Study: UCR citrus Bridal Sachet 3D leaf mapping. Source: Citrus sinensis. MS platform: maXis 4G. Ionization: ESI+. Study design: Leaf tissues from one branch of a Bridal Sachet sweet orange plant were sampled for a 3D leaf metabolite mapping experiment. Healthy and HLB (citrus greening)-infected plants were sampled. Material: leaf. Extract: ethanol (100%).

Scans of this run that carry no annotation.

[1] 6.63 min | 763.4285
122.1050; 28.57
135.0909; 25.72
177.1249; 25.72
281.0601; 23.81
285.1064; 25.72
295.0645; 29.51
301.0840; 36.19
327.0011; 24.76
432.8099; 30.49
435.2693; 35.24
439.0208; 28.57
469.2040; 100.00
470.2128; 23.81
518.7600; 24.76
531.2214; 30.49
531.2714; 26.66
533.3230; 33.32
535.3000; 44.76
541.2152; 50.46
544.3710; 79.03
549.1890; 29.51
555.2147; 24.76
614.3134; 33.32
675.9637; 28.57
707.4418; 28.57
743.2007; 26.66
745.1575; 27.62
761.4637; 24.76

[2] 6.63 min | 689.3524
113.0571; 7.26
133.0824; 4.91
135.1129; 6.62
152.1047; 5.13
154.0189; 7.69
173.1136; 5.13
262.9586; 4.06
281.1747; 8.54
283.1855; 6.20
287.2428; 4.27
305.1330; 4.49
343.1146; 6.41
347.0356; 4.70
353.2034; 4.49
397.2467; 7.90
403.1392; 4.06
437.2050; 3.85
465.2067; 15.17
466.2162; 10.47
470.3186; 5.77
479.2226; 6.41
488.3456; 5.34
504.2008; 4.06
538.7954; 5.55
555.1603; 3.85
591.1779; 5.55
672.6223; 7.05
689.3484; 100.00

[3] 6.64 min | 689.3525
133.0674; 5.78
140.0647; 5.20
143.0821; 8.09
147.0849; 6.36
167.0208; 6.07
200.9804; 6.36
223.0270; 5.49
225.0909; 8.96
233.1924; 6.65
264.9199; 6.36
273.8109; 8.96
277.2158; 6.07
323.0038; 5.20
341.1560; 6.93
387.1934; 6.07
390.9374; 11.56
393.9547; 6.65
427.1200; 7.23
439.3498; 8.67
465.2116; 13.87
466.2061; 8.09
477.1005; 6.36
491.3613; 10.11
507.1124; 7.51
640.7752; 6.36
651.7064; 5.49
687.4278; 7.51
689.3535; 100.00

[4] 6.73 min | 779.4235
127.0460; 14.09
133.0994; 13.15
135.1138; 14.55
185.0443; 12.21
245.0758; 19.71
277.0780; 14.09
339.0142; 13.15
346.0431; 11.74
400.1114; 12.21
466.2199; 14.55
469.1945; 18.77
484.0670; 11.74
519.7642; 15.97
528.2102; 11.27
530.9133; 11.27
541.2438; 15.03
551.2961; 14.55
568.0281; 14.55
635.5272; 16.91
693.3449; 100.00
693.9863; 13.61
694.3521; 39.43
709.9258; 13.15
735.3835; 12.67
761.4221; 16.91
767.2770; 14.09
776.4057; 12.21
777.4056; 19.71

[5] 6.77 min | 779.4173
137.0950; 11.40
173.1281; 8.54
175.0690; 9.18
193.0238; 8.54
193.1294; 8.86
211.1356; 9.81
225.1483; 7.91
233.1914; 15.50
251.1284; 8.54
275.2018; 10.13
285.1477; 10.13
311.2135; 8.23
323.0748; 10.13
325.1006; 8.23
373.0432; 8.54
469.2036; 10.44
471.0903; 7.91
526.2369; 12.02
526.3831; 7.91
527.2476; 7.59
556.2526; 9.49
621.3163; 8.23
682.9993; 8.54
693.3508; 41.14
694.3436; 32.91
775.3931; 18.68
777.4527; 8.23
779.4183; 100.00

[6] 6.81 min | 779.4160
89.0548; 10.47
156.0303; 10.08
161.1039; 10.85
225.9385; 13.56
239.0834; 12.40
257.0821; 10.08
269.1780; 13.18
301.0862; 25.98
315.1030; 14.34
350.2428; 10.08
409.2632; 10.08
429.1798; 12.79
465.2480; 11.63
468.0610; 12.79
471.2959; 11.24
494.6617; 13.18
525.2253; 12.02
539.2492; 10.08
571.3243; 12.79
584.6473; 12.40
635.3479; 10.47
695.3533; 10.08
733.1214; 10.47
740.3492; 10.08
745.4219; 12.40
775.4109; 15.50
776.4219; 18.99
779.4265; 100.00

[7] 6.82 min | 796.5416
87.0389; 6.85
89.0583; 20.87
128.0384; 8.72
155.0686; 10.28
177.1167; 15.58
184.9747; 8.72
193.1171; 9.97
209.1198; 7.17
221.1392; 7.79
233.1889; 9.66
239.1457; 7.48
299.1087; 22.42
311.9444; 9.34
421.2171; 7.17
436.2465; 10.28
451.2306; 12.15
486.2142; 10.28
526.2781; 8.10
598.3480; 7.17
630.7720; 8.72
667.4233; 7.79
714.8105; 7.79
729.4061; 9.03
746.9816; 8.10
779.5186; 26.78
780.4783; 7.48
781.4719; 8.72
796.5338; 100.00

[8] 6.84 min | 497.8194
89.0539; 54.10
131.0667; 22.96
133.0823; 100.00
166.0918; 23.97
173.0937; 32.64
175.0919; 21.94
177.1125; 62.26
188.1003; 35.21
199.0906; 25.51
199.1253; 28.56
210.1151; 24.49
221.1391; 36.74
232.1308; 48.97
239.1499; 22.45
252.1766; 31.13
254.1425; 60.69
261.1375; 24.49
276.1551; 23.47
293.2037; 31.64
348.2179; 35.72
370.7347; 20.92
393.2144; 28.05
478.3141; 30.62
479.3220; 20.92
489.3045; 60.21
489.8112; 23.47
495.1882; 21.94
495.2549; 43.87

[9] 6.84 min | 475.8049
87.0375; 51.71
89.0534; 70.70
102.0669; 39.65
133.0830; 90.53
147.0784; 56.88
155.0981; 89.65
166.0882; 36.21
173.1048; 29.32
174.1297; 31.88
177.1080; 54.30
210.1169; 100.00
221.1344; 37.06
230.1553; 37.06
243.1515; 44.82
254.1416; 70.70
265.1674; 37.94
284.1764; 32.76
300.2068; 39.65
315.2202; 44.82
326.1230; 37.06
326.2012; 43.12
337.2330; 36.21
348.2364; 52.59
432.2850; 31.03
456.3029; 36.21
459.2755; 35.35
465.3217; 42.24
467.2867; 41.38

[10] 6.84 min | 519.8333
89.0552; 100.00
133.0843; 95.07
166.0872; 34.99
175.0934; 19.29
177.1093; 68.16
188.1076; 25.12
188.1322; 22.42
191.1021; 18.84
210.1197; 26.90
232.1265; 18.38
254.1472; 39.01
259.0721; 17.93
295.6852; 24.22
327.1995; 23.32
333.1802; 21.52
337.2304; 23.77
370.7368; 20.18
393.2086; 22.42
437.2283; 21.52
471.2432; 18.84
482.2650; 21.08
500.3310; 18.38
508.8427; 19.73
509.8599; 21.97
511.3164; 40.80
511.8155; 33.18
517.3638; 21.52
519.8276; 39.01

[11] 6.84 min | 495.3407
87.0405; 14.61
89.0560; 56.54
91.0459; 13.49
133.0808; 24.34
155.1004; 14.61
175.1061; 12.73
177.1085; 52.44
210.1174; 45.31
232.1319; 37.08
239.1441; 14.23
240.1582; 12.36
283.1829; 15.73
305.1539; 11.61
326.2275; 11.99
335.2524; 13.11
345.7480; 11.99
393.2067; 27.34
394.2216; 14.98
415.2548; 17.60
424.8522; 11.61
430.7618; 11.99
437.2438; 13.85
481.2660; 17.60
482.2481; 11.99
486.8251; 25.46
487.3458; 13.49
489.3114; 16.48
493.3151; 100.00

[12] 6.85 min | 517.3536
80.0463; 15.67
89.0536; 25.81
90.0691; 15.21
119.0824; 21.20
121.0625; 15.67
123.1118; 19.36
133.0834; 100.00
177.1102; 50.24
188.0985; 35.94
210.1173; 34.57
243.1541; 18.43
254.1463; 41.48
259.2050; 14.75
261.2212; 43.77
270.1430; 15.67
277.0908; 14.28
282.1874; 18.43
283.1767; 24.89
293.2091; 18.90
348.2261; 21.66
353.2692; 17.97
437.2328; 14.75
452.7787; 18.90
481.2687; 23.50
492.1149; 15.21
507.2732; 15.67
509.3502; 33.64
511.3185; 27.66

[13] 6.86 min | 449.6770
84.0404; 19.47
130.0446; 53.12
156.0603; 6.27
177.0284; 6.27
221.1405; 9.08
243.0352; 9.24
252.0998; 9.74
312.1237; 7.10
348.1051; 6.43
368.1480; 5.78
369.1439; 6.11
373.1718; 8.25
380.1465; 6.76
385.1542; 8.09
388.1532; 7.92
397.1927; 5.78
409.1528; 10.23
412.1620; 13.37
412.6610; 8.25
418.1639; 15.67
418.6548; 6.11
419.6672; 8.25
422.2650; 6.76
434.1755; 6.93
441.1548; 16.99
441.6661; 6.76
445.3012; 5.78
449.6774; 100.00

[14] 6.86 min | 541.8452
89.0557; 83.35
133.0832; 100.00
147.0737; 27.64
175.1019; 32.10
177.1091; 36.60
177.1326; 17.88
183.1358; 23.17
188.1029; 40.23
199.1208; 31.30
200.1031; 21.55
210.1154; 44.73
221.1385; 26.42
232.0872; 18.70
232.1355; 20.73
283.1833; 22.77
298.1656; 43.90
349.1784; 25.61
476.3085; 18.30
481.2645; 42.68
482.2646; 23.99
498.4927; 22.36
507.5070; 23.99
525.3016; 19.92
533.3306; 48.78
533.8449; 19.92
538.3583; 19.92
539.2927; 19.51
539.8733; 16.26

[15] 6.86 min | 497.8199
89.0579; 100.00
99.0783; 31.86
113.1294; 30.08
131.0674; 30.98
133.0886; 92.04
144.0699; 30.08
147.0782; 50.44
155.0931; 50.44
177.1090; 44.24
189.0503; 27.44
197.1064; 27.44
210.1231; 42.48
217.0997; 41.60
221.1382; 57.52
237.1330; 25.66
254.1421; 36.28
259.2033; 30.98
274.1779; 27.44
326.2104; 34.52
335.2627; 41.60
352.7195; 26.54
386.2467; 29.20
414.2644; 28.32
419.0233; 35.40
431.7665; 33.62
489.2973; 27.44
495.2152; 27.44
497.8219; 26.54

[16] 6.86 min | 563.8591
89.0564; 100.00
102.0623; 24.88
133.0854; 56.74
177.1092; 75.15
188.1095; 29.35
199.1256; 46.26
210.1182; 29.86
217.1369; 21.40
221.1370; 26.37
230.1514; 27.37
232.1251; 52.25
239.1511; 19.90
243.1499; 48.75
244.1662; 21.40
254.1486; 32.35
265.1653; 20.90
298.6732; 32.84
321.6511; 19.90
349.1821; 38.79
353.2032; 20.90
370.2298; 30.35
423.0334; 22.39
437.2394; 26.37
481.2610; 20.40
544.3563; 22.39
547.3365; 21.89
552.8748; 50.24
555.8383; 26.37

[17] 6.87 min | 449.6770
76.0326; 6.76
84.0387; 23.56
130.0456; 91.99
131.0512; 6.97
155.0795; 9.22
159.0241; 5.94
177.0319; 33.81
237.1196; 8.40
243.0447; 7.38
245.0541; 9.22
252.1013; 10.86
259.1399; 7.17
259.2108; 5.53
312.1281; 6.35
326.1220; 6.15
364.1033; 8.20
369.1411; 5.53
382.6648; 5.94
383.1610; 6.56
397.8853; 6.35
418.1740; 6.56
419.6707; 5.53
441.1785; 7.38
441.6642; 6.35
442.1448; 7.38
445.0573; 6.15
445.1531; 7.79
449.6780; 100.00

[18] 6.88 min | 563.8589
89.0555; 67.14
133.0832; 100.00
147.0759; 16.19
155.0953; 24.28
156.1024; 14.76
166.0899; 25.24
177.1112; 75.24
210.1126; 16.19
219.1237; 17.61
233.1323; 20.95
254.1474; 38.57
271.1543; 24.76
307.1855; 20.00
309.1924; 21.90
324.2269; 16.66
327.2333; 17.61
331.0651; 17.61
339.7363; 15.23
349.1841; 23.33
437.2457; 21.90
481.2606; 17.61
547.3388; 16.66
552.8712; 15.23
555.3392; 34.77
556.8488; 23.33
561.3912; 16.19
561.8798; 15.23
563.8628; 40.48

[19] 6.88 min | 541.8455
89.0574; 48.02
102.0645; 18.90
133.0821; 100.00
134.0894; 18.90
135.1138; 25.20
158.0980; 29.93
166.0899; 34.64
173.0473; 19.69
173.0940; 24.41
177.1132; 21.26
179.1385; 22.84
210.1143; 20.47
243.1528; 25.98
249.9026; 23.62
319.9402; 31.49
337.2022; 18.12
345.7479; 20.47
375.0974; 24.41
389.1281; 20.47
415.2577; 24.41
466.2823; 35.42
474.9606; 27.56
477.7865; 24.41
507.9882; 19.69
530.8677; 31.49
533.3285; 52.73
533.8333; 18.90
538.3058; 30.71

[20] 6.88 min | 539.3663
102.0617; 11.28
120.9524; 10.90
133.0844; 21.80
144.0741; 9.77
149.0935; 12.03
170.9602; 12.41
177.1119; 9.77
199.1185; 10.90
216.0955; 14.66
221.1287; 19.92
257.0416; 9.77
293.2065; 10.90
300.1213; 9.77
326.7003; 10.90
349.2858; 13.16
370.2373; 10.15
395.2423; 10.90
433.7958; 10.15
447.0984; 10.15
459.1408; 10.53
495.2098; 10.90
498.4904; 14.28
501.3223; 11.28
520.3570; 16.16
522.8541; 13.16
527.7385; 10.90
537.2990; 40.97
537.3433; 100.00

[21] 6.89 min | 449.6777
84.0396; 35.35
89.0466; 12.56
130.0479; 77.69
210.0641; 11.63
211.0323; 13.95
227.0154; 10.70
243.1158; 12.09
258.9801; 12.56
273.1174; 12.09
277.1146; 13.95
277.2167; 11.63
278.2165; 10.24
282.1101; 12.09
317.6557; 11.63
335.2049; 15.34
339.0419; 14.42
367.2400; 12.09
387.1569; 13.02
388.1418; 11.16
396.2968; 13.49
412.1671; 16.75
420.1623; 13.49
420.6758; 15.34
433.6739; 13.49
434.1625; 16.28
434.3655; 12.09
447.2492; 12.09
449.6752; 100.00

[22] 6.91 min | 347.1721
93.0656; 8.45
105.0664; 9.51
130.9944; 16.55
149.0217; 13.38
156.0368; 19.36
162.0287; 8.10
175.0261; 4.93
191.0203; 8.10
212.9846; 5.98
219.0255; 9.51
221.0274; 7.75
226.0828; 9.16
228.0495; 9.86
228.7811; 5.98
250.9727; 5.63
266.1463; 5.63
272.9492; 4.93
272.9932; 6.34
283.0805; 7.39
293.0521; 7.04
299.1852; 8.10
304.0584; 6.69
310.8160; 5.98
311.0519; 4.93
315.0527; 4.93
317.1683; 13.38
345.2422; 8.45
347.1707; 100.00

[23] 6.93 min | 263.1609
116.9927; 13.00
176.9427; 9.86
252.9334; 8.97
263.1619; 100.00

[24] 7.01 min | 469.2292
98.9749; 9.32
135.0413; 9.75
219.1240; 11.44
244.0244; 9.75
261.0346; 10.17
297.1717; 14.83
299.1144; 22.46
307.1551; 10.60
322.1152; 16.10
324.1158; 10.17
325.1673; 13.98
331.8410; 13.56
341.1227; 12.71
371.8619; 13.56
372.0751; 10.60
421.6619; 14.83
427.1326; 10.60
428.8475; 12.29
439.1141; 13.56
445.6881; 10.60
450.2688; 10.60
460.2214; 100.00
460.7320; 48.73
461.2309; 35.18
462.2349; 10.60
466.2791; 14.40
467.1775; 12.71
469.2247; 55.91

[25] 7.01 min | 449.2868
80.9393; 14.40
117.0289; 10.40
119.0273; 6.80
179.0192; 7.60
188.1037; 9.20
188.9748; 6.80
191.1052; 8.40
201.0469; 10.40
215.1638; 9.20
230.0460; 10.40
253.0565; 8.00
291.1263; 7.20
292.9297; 14.79
293.2082; 20.80
321.1465; 10.40
343.0409; 11.60
351.2522; 8.80
374.9401; 10.80
387.9353; 14.40
395.2363; 6.80
402.9321; 8.40
407.6615; 8.00
409.6554; 7.60
415.1605; 7.20
433.8354; 7.20
442.8051; 11.20
446.9452; 9.20
449.2861; 100.00

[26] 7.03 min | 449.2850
81.0272; 19.51
85.0215; 16.10
89.0562; 9.75
133.0843; 14.15
149.0040; 11.22
160.9986; 13.66
166.0921; 14.15
171.1372; 9.27
174.9949; 13.66
188.9668; 9.75
206.0655; 12.19
209.1139; 12.68
247.0892; 13.66
251.1561; 11.22
268.9999; 13.66
302.0902; 11.71
306.1375; 15.61
318.1007; 10.24
322.1131; 12.68
327.2307; 8.78
337.1754; 8.78
338.0518; 8.78
350.1683; 11.22
353.1446; 11.71
359.0258; 12.19
366.0754; 9.75
401.9720; 16.10
449.2892; 100.00

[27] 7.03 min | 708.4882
89.0594; 10.32
121.0567; 9.68
121.0907; 5.81
162.9972; 8.06
234.1923; 6.45
265.1624; 6.13
268.8878; 10.97
269.1791; 7.74
286.9506; 8.39
317.0562; 7.42
439.3299; 7.42
448.8095; 6.45
455.9725; 8.39
457.3133; 7.74
515.2287; 7.10
543.3864; 7.74
544.3688; 11.61
565.1675; 7.42
603.9134; 7.10
606.9031; 6.13
616.1474; 6.13
617.3626; 7.10
621.3490; 6.77
635.1127; 8.06
691.4529; 6.77
692.4952; 7.74
694.4110; 8.39
708.4948; 100.00

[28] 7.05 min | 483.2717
101.0632; 10.53
102.0650; 9.97
141.0686; 6.37
147.0773; 6.93
198.9867; 7.20
241.9621; 4.71
266.1705; 8.59
281.9743; 8.86
289.1359; 6.37
311.2579; 100.00
312.2605; 33.79
315.2797; 4.43
321.1023; 8.59
323.1667; 7.20
345.0957; 8.59
363.1207; 4.99
380.9889; 6.09
421.1938; 6.65
432.2791; 6.09
436.2372; 6.09
447.0646; 7.20
455.1732; 8.86
459.9212; 6.93
463.3104; 4.71
471.3260; 6.37
480.3528; 8.86
481.2635; 7.76
481.2896; 4.99

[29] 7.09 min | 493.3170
90.9698; 6.27
140.0673; 6.90
161.0116; 12.54
166.8591; 6.27
258.1030; 6.90
265.1774; 15.05
268.0922; 5.96
275.1596; 12.54
281.1844; 8.15
286.9516; 10.35
313.2812; 7.84
320.1015; 5.64
327.1333; 8.47
328.1556; 7.53
331.2963; 5.64
339.0114; 8.78
387.9564; 8.78
405.1489; 5.33
416.1273; 5.02
421.1942; 6.59
422.8196; 7.84
429.7962; 6.27
431.1802; 7.53
439.2575; 5.02
469.8488; 8.47
473.2863; 11.29
491.3432; 5.33
493.3152; 100.00

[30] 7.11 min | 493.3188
89.0521; 14.33
133.0795; 6.37
139.1457; 8.28
184.0719; 6.69
221.1439; 9.23
240.9451; 9.55
243.1323; 6.69
247.9181; 4.78
265.1626; 8.28
275.1584; 6.69
276.1721; 10.19
276.9932; 6.05
310.8905; 7.01
313.2643; 6.37
318.7668; 15.92
343.0862; 5.73
345.0828; 7.01
377.1437; 6.05
389.2000; 10.19
390.9669; 5.41
395.1781; 6.05
403.3757; 8.28
419.1096; 9.88
432.2816; 8.92
449.2047; 6.05
489.2953; 8.92
491.3136; 11.46
493.3133; 100.00

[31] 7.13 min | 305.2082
82.0635; 24.10
92.0517; 38.56
113.0916; 31.33
177.0064; 28.92
179.0452; 25.30
186.8705; 16.87
212.2318; 43.38
238.1039; 21.69
242.1521; 30.12
243.1961; 26.51
250.0150; 31.33
257.1844; 25.30
261.8467; 34.94
265.9993; 19.28
282.1817; 30.12
289.1918; 13.26
302.1259; 16.87
305.2058; 100.00

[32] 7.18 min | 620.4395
103.0351; 13.61
120.0813; 14.09
121.0604; 19.71
133.1050; 18.31
147.0775; 10.33
178.1146; 27.22
207.1433; 10.33
219.1220; 27.71
233.1890; 11.74
243.0691; 13.61
286.1035; 11.74
447.2607; 11.27
456.3629; 12.21
461.2502; 10.80
517.5381; 18.77
532.9693; 14.09
543.6672; 15.49
566.0520; 19.71
573.1967; 12.67
577.0350; 12.67
580.1359; 11.74
583.4816; 10.33
603.4156; 21.59
605.4116; 10.80
617.3647; 25.34
617.4031; 26.76
618.3727; 18.77
620.4413; 100.00

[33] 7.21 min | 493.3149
85.0195; 5.12
184.0765; 6.83
215.0888; 5.85
224.8781; 3.41
241.2149; 2.93
261.1436; 6.10
267.1042; 6.10
273.1036; 9.03
276.1069; 4.88
288.9212; 10.49
298.1766; 5.36
314.1616; 4.88
339.1613; 4.64
340.8603; 5.61
348.1958; 4.88
372.8659; 3.17
381.2769; 4.15
416.7885; 3.17
419.1552; 3.90
422.2256; 5.61
426.9642; 3.66
433.1130; 5.36
439.2600; 3.90
449.2122; 4.39
453.2371; 5.12
467.8209; 4.39
487.3583; 4.39
493.3183; 100.00

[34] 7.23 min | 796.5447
87.0401; 6.66
133.0975; 6.66
147.0760; 7.00
177.0128; 6.66
233.1914; 14.33
275.2346; 9.00
285.1015; 7.33
339.1458; 7.00
343.2340; 9.67
363.0529; 8.33
365.2641; 6.66
371.2224; 8.67
399.0911; 6.66
439.2607; 8.33
463.2503; 8.33
505.3381; 7.00
533.5921; 11.67
557.3327; 10.00
585.0939; 8.00
628.2125; 7.00
641.3371; 8.67
732.6677; 9.00
775.4869; 8.00
779.4908; 7.66
780.5261; 12.00
792.4195; 7.66
792.4686; 7.00
796.5487; 100.00

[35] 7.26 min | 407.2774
119.0856; 7.36
173.0143; 9.70
173.1100; 5.35
188.9972; 11.04
244.2467; 7.36
247.0864; 6.35
255.0857; 5.35
255.1084; 6.02
255.1472; 9.03
269.1122; 6.02
280.8878; 8.70
281.1051; 6.35
289.1956; 8.03
305.2045; 11.37
315.9968; 5.35
330.0433; 15.38
332.8588; 5.69
335.8954; 6.02
345.8419; 4.68
353.6676; 4.01
361.1097; 4.35
365.2327; 6.35
368.4325; 13.71
369.1582; 7.69
387.9814; 6.02
389.1609; 3.68
405.2647; 100.00
407.2770; 29.44

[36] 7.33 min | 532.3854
121.0622; 15.38
133.0880; 10.99
147.0815; 10.99
165.0831; 12.08
167.1065; 8.79
177.1174; 23.44
178.1194; 13.18
209.1190; 12.45
233.1927; 35.89
234.1865; 8.79
259.2082; 10.99
277.2099; 15.38
346.9346; 10.62
364.0432; 14.65
372.8090; 10.99
397.1866; 10.25
403.2361; 29.30
404.2432; 12.08
473.7445; 9.16
475.1248; 11.72
488.1694; 9.89
508.2922; 9.89
512.0243; 10.62
515.3619; 88.62
516.3623; 39.55
517.3639; 13.55
519.0005; 10.99
532.3896; 100.00

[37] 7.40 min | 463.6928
76.0354; 9.76
84.0385; 14.18
130.0488; 34.81
131.0480; 7.18
155.0793; 7.55
211.1907; 6.63
219.0556; 5.89
229.0943; 6.08
232.1281; 6.08
243.0383; 11.97
252.1038; 13.26
259.0966; 6.08
285.1020; 8.84
335.2586; 17.49
383.1648; 10.50
399.1715; 14.00
402.1551; 8.65
409.1585; 8.84
416.2439; 5.89
426.1826; 8.11
434.7223; 6.63
444.1650; 6.45
455.1730; 8.29
455.6808; 7.73
459.2273; 12.52
460.2194; 15.83
461.2401; 7.92
463.6892; 100.00

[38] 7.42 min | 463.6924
84.0441; 29.76
121.0988; 14.64
130.0446; 31.71
163.0279; 15.12
165.0868; 17.57
175.1485; 15.61
177.0298; 20.00
221.1457; 18.54
252.1016; 23.41
253.0943; 15.61
259.1026; 14.64
263.0331; 15.61
335.2591; 38.53
347.6597; 29.27
353.8649; 19.02
383.1539; 27.32
394.1111; 16.10
396.1657; 21.95
413.2362; 15.12
416.6523; 15.61
427.1876; 19.51
432.2000; 20.00
434.1864; 21.46
434.2484; 21.95
445.1951; 16.59
447.6829; 19.51
455.1822; 23.41
463.6947; 100.00

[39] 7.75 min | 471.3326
89.0539; 47.12
121.0627; 23.36
133.0828; 31.96
137.1028; 13.11
149.0867; 15.16
165.0914; 35.25
167.1056; 13.11
173.1195; 10.25
177.1092; 27.47
209.1203; 11.47
218.9440; 10.66
233.1893; 36.89
235.1254; 9.84
243.1221; 12.29
259.1072; 9.42
271.1511; 27.88
277.2241; 15.58
321.2445; 14.34
332.1605; 10.66
359.1615; 13.53
359.2036; 100.00
411.2152; 10.66
439.1799; 12.71
441.2766; 10.66
457.3266; 12.29
465.2079; 9.84
467.2915; 10.25
471.3359; 63.92

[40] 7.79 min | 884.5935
87.0384; 11.93
89.0540; 10.53
115.0743; 9.12
117.0975; 11.23
121.0630; 19.30
133.0763; 8.42
133.0998; 17.90
134.0845; 8.07
150.0952; 9.83
177.1277; 15.09
201.1666; 10.17
219.1159; 8.07
233.1557; 8.07
233.1835; 12.63
234.1902; 10.17
275.2062; 13.33
277.2168; 43.51
324.0765; 10.53
341.7881; 9.83
364.0025; 9.83
372.0426; 12.28
635.7618; 9.47
675.0790; 8.07
711.0515; 9.83
818.5072; 8.42
867.5676; 17.90
868.5807; 14.73
884.5928; 100.00

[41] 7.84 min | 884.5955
87.0383; 7.31
119.0466; 6.39
121.0968; 6.16
133.0807; 13.24
148.9948; 7.99
150.0651; 6.39
165.0881; 6.85
177.1073; 7.76
209.1326; 6.16
220.9324; 5.71
233.1884; 29.91
235.2075; 5.94
244.1290; 11.65
259.1718; 6.85
262.1073; 8.22
277.2193; 14.84
287.1199; 6.85
335.8850; 5.94
391.1938; 11.41
447.9269; 5.25
474.2101; 6.39
547.4056; 6.62
581.1002; 5.94
612.3015; 8.45
867.5604; 18.04
868.5845; 7.08
882.4440; 5.48
884.5955; 100.00

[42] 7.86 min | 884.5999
87.0398; 5.38
133.0865; 22.62
134.0866; 5.79
136.0787; 3.59
140.0726; 4.55
149.0923; 4.69
155.0974; 5.38
165.0834; 6.21
167.0966; 3.72
177.1202; 4.14
194.9767; 3.72
233.1930; 14.21
244.1195; 3.86
253.1405; 4.28
259.2040; 4.55
271.1362; 3.72
277.2140; 4.14
283.1395; 8.97
315.1775; 7.31
335.2649; 4.41
383.0852; 3.45
441.2718; 3.45
491.3818; 4.00
646.1824; 4.41
867.5719; 18.62
868.5615; 7.86
881.5377; 3.86
884.5953; 100.00

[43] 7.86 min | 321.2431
87.0390; 15.44
91.0487; 12.35
110.1024; 12.97
119.0824; 19.14
121.0611; 11.11
136.0842; 18.52
139.0520; 15.44
145.0148; 11.11
149.0937; 14.20
169.1093; 13.58
171.1147; 12.35
206.9924; 14.20
233.1834; 16.05
239.1567; 9.88
257.1885; 14.20
267.0175; 12.97
275.2022; 22.22
277.0957; 12.35
281.0504; 11.73
283.0294; 40.74
284.0343; 19.14
286.2209; 11.73
287.9690; 11.11
291.0737; 18.52
299.0634; 100.00
299.1716; 25.31
300.0682; 50.00
319.2221; 13.58

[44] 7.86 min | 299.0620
133.0860; 15.81
145.0606; 11.40
161.0622; 13.23
163.0719; 8.09
171.1204; 6.62
176.0307; 6.98
194.9066; 6.98
209.0723; 7.35
227.0199; 9.19
266.9977; 19.12
268.9996; 7.35
275.1570; 7.35
281.0529; 22.06
283.0306; 5.51
285.0882; 4.41
285.1752; 7.72
297.0590; 6.62
299.0604; 100.00

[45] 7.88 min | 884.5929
89.0545; 24.66
131.0489; 15.06
133.0980; 8.91
135.1145; 7.88
160.1149; 8.91
164.0773; 9.93
177.1131; 14.04
177.1324; 10.61
233.1875; 22.27
243.0854; 8.56
277.2216; 19.86
287.1439; 8.22
317.0593; 11.99
318.8546; 7.88
520.3342; 8.56
551.3052; 8.22
563.3681; 9.59
567.6569; 8.22
603.3995; 10.27
640.3596; 9.25
710.7199; 11.30
735.7298; 9.93
737.6191; 9.25
776.9067; 8.56
778.5961; 9.25
817.4576; 7.88
867.5667; 11.30
884.5937; 100.00

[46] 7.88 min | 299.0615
159.1142; 5.67
166.0667; 7.29
176.9326; 8.10
190.8986; 7.29
192.9658; 8.91
207.0496; 19.84
220.0292; 8.50
232.0525; 14.98
233.0690; 8.10
239.1889; 5.26
244.1723; 13.77
248.9942; 15.78
250.9742; 7.29
266.9900; 16.20
268.9932; 14.98
273.1008; 7.69
283.0285; 13.35
283.1832; 8.50
284.1375; 10.12
285.0064; 8.10
293.9871; 7.69
299.0635; 100.00

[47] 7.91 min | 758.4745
87.0525; 3.24
134.0879; 2.63
165.0878; 3.44
171.0643; 2.94
183.0920; 2.63
185.0785; 3.95
199.0954; 3.24
209.1061; 2.63
217.0985; 3.04
233.1881; 2.73
235.2005; 2.53
246.1074; 3.44
258.1324; 2.43
306.1292; 2.33
331.1694; 8.71
373.9871; 2.43
375.1975; 3.04
393.2090; 2.43
419.2253; 3.24
507.2702; 4.46
516.3650; 2.73
539.3401; 2.63
714.2295; 3.65
754.5185; 10.13
754.7451; 3.14
755.2073; 2.84
755.5233; 6.18
758.4770; 100.00

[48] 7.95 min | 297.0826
164.9870; 18.97
178.9989; 8.04
180.9683; 14.37
190.8825; 6.90
196.0842; 17.24
202.9998; 11.49
205.0266; 17.24
218.9920; 10.35
221.9546; 6.32
222.9941; 10.35
227.0306; 28.74
228.9966; 17.81
229.2572; 11.49
248.9788; 14.37
265.0221; 27.59
266.9985; 47.71
267.9917; 27.59
269.9990; 11.49
279.2381; 8.62
281.0509; 67.82
282.0421; 10.92
283.0303; 100.00
283.1572; 10.35
284.0319; 31.62
284.0654; 27.59
287.0253; 18.40
293.1407; 13.79
297.0803; 36.79

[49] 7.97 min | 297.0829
118.9193; 13.60
149.0120; 16.00
195.0162; 24.00
196.0313; 16.00
202.0345; 25.61
202.9986; 14.40
210.1050; 20.80
215.0374; 14.40
216.0106; 17.60
219.1738; 13.60
225.0424; 68.80
227.0415; 15.20
229.0022; 20.00
237.0350; 8.80
239.0581; 12.81
249.0008; 16.80
257.2503; 17.60
261.0200; 20.80
265.0489; 9.60
267.0042; 43.19
268.9918; 36.01
281.0541; 25.61
283.0314; 100.00
286.0068; 12.81
297.0837; 16.80

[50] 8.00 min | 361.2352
121.0962; 4.82
123.1130; 4.61
145.0109; 4.82
151.0769; 4.82
158.9137; 3.35
158.9619; 2.93
159.0392; 2.52
165.1296; 4.19
168.9792; 5.87
195.0267; 3.56
273.0301; 5.45
283.9540; 3.78
299.0553; 5.03
313.9440; 3.14
341.9077; 3.14
348.6844; 16.98
359.1968; 5.45
361.2393; 100.00

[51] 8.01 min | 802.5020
113.1275; 4.21
133.0910; 8.43
175.1035; 4.05
177.0281; 4.21
177.1115; 4.38
211.1263; 4.55
215.0853; 4.21
218.0350; 5.06
243.1144; 6.07
246.1191; 7.08
271.1301; 4.38
275.2062; 4.38
287.1409; 5.90
315.0143; 4.72
371.1692; 5.39
375.2049; 10.45
403.2261; 4.05
412.2192; 4.05
575.3972; 5.06
623.4941; 5.06
625.4472; 4.72
696.9118; 5.39
706.9299; 4.38
729.3997; 6.58
731.8211; 4.21
798.5405; 12.98
799.5618; 16.02
802.5004; 100.00
